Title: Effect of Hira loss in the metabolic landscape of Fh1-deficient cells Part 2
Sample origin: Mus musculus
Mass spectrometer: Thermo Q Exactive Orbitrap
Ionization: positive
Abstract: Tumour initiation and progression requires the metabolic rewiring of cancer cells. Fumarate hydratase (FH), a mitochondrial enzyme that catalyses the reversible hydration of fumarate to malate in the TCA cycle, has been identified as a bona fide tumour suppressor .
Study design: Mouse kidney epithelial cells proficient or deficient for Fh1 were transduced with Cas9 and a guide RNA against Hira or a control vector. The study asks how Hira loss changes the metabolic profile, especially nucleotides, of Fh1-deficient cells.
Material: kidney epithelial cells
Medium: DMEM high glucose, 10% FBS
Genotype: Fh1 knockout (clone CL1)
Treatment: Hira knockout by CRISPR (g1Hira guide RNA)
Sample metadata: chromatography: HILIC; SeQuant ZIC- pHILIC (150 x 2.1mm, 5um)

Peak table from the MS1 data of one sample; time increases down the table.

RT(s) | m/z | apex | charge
1088 | 512.805 | 7.6e5 | -
1088 | 428.796 | 7.2e5 | -
1088 | 574.805 | 6.8e5 | -
1088 | 472.786 | 4.1e5 | -
1088 | 534.786 | 4.1e5 | -
1088 | 510.742 | 4.0e5 | -
1088 | 718.725 | 3.3e5 | -
1088 | 240.886 | 3.2e5 | -
1088 | 390.801 | 3.0e5 | -
1088 | 534.760 | 2.4e5 | -
1088 | 430.820 | 2.3e5 | -
1088 | 330.864 | 2.1e5 | -
1088 | 634.743 | 2.1e5 | -
1088 | 572.742 | 2.1e5 | -
1088 | 734.699 | 2.0e5 | -
1088 | 474.849 | 2.0e5 | -
1088 | 576.804 | 2.0e5 | -
1088 | 780.724 | 1.9e5 | -
1088 | 758.743 | 1.8e5 | -
1088 | 122.946 | 1.8e5 | -
1088 | 390.866 | 1.7e5 | -
1088 | 658.787 | 1.6e5 | -
1088 | 430.795 | 1.4e5 | -
1088 | 286.874 | 1.3e5 | -
1090 | 428.822 | 1.1e6 | -
1090 | 244.884 | 9.0e5 | -
1090 | 404.778 | 6.4e5 | -
1090 | 612.761 | 6.4e5 | -
1090 | 528.778 | 6.0e5 | -
1090 | 590.779 | 5.9e5 | -
1090 | 466.778 | 5.5e5 | -
1090 | 324.830 | 5.2e5 | -
1090 | 340.804 | 4.1e5 | -
1090 | 444.771 | 4.0e5 | -
1090 | 368.820 | 3.9e5 | -
1090 | 488.761 | 3.7e5 | -
1090 | 550.760 | 3.4e5 | -
1090 | 696.742 | 3.3e5 | -
1090 | 712.717 | 3.0e5 | -
1090 | 346.838 | 3.0e5 | -
1090 | 164.898 | 2.9e5 | -
1090 | 490.823 | 2.3e5 | -
1090 | 406.840 | 2.0e5 | -
1090 | 406.775 | 2.0e5 | -
1090 | 592.777 | 1.9e5 | -
1090 | 674.761 | 1.9e5 | -
1090 | 818.680 | 1.9e5 | -
1090 | 514.803 | 1.8e5 | -
1090 | 728.690 | 1.7e5 | -
1090 | 650.717 | 1.7e5 | -
1090 | 796.698 | 1.6e5 | -
1090 | 690.734 | 1.5e5 | -
1090 | 452.802 | 1.4e5 | -
1090 | 246.882 | 1.3e5 | -
1091 | 338.806 | 1.4e6 | -
1091 | 382.796 | 1.3e6 | -
1091 | 260.857 | 1.3e6 | -
1091 | 444.796 | 7.9e5 | -
1091 | 98.984 | 5.6e5 | -
1091 | 628.735 | 4.4e5 | -
1091 | 606.753 | 3.8e5 | -
1091 | 138.919 | 3.8e5 | -
1091 | 544.752 | 3.5e5 | -
1091 | 384.794 | 3.3e5 | -
1091 | 420.751 | 3.2e5 | -
1091 | 300.850 | 2.7e5 | -
1091 | 446.794 | 2.2e5 | -
1091 | 504.734 | 2.1e5 | -
1091 | 526.716 | 2.1e5 | -
1091 | 566.734 | 2.1e5 | -
1091 | 506.797 | 2.0e5 | -
1091 | 460.744 | 2.0e5 | -
1091 | 630.733 | 1.8e5 | -
1091 | 608.751 | 1.6e5 | -
1091 | 666.689 | 1.3e5 | -
1091 | 506.733 | 1.2e5 | -
1092 | 96.928 | 1.2e6 | -
1092 | 218.866 | 1.1e6 | -
1092 | 360.814 | 9.9e5 | -
1092 | 325.177 | 5.3e5 | 1
1092 | 398.770 | 5.0e5 | -
1092 | 460.770 | 4.9e5 | -
1092 | 354.780 | 4.5e5 | -
1092 | 376.788 | 4.1e5 | -
1092 | 245.115 | 3.3e5 | -
1092 | 262.856 | 3.1e5 | -
1092 | 482.752 | 3.0e5 | -
1092 | 180.871 | 3.0e5 | -
1092 | 362.812 | 2.7e5 | -
1092 | 234.840 | 2.6e5 | -
1092 | 278.829 | 2.1e5 | -
1092 | 622.727 | 2.1e5 | -
1092 | 462.768 | 1.9e5 | -
1092 | 530.777 | 1.8e5 | -
1092 | 356.778 | 1.7e5 | -
1092 | 560.726 | 1.7e5 | -
1092 | 422.814 | 1.5e5 | -
1092 | 582.708 | 1.5e5 | -
1092 | 520.708 | 1.4e5 | -
1092 | 414.743 | 1.3e5 | -
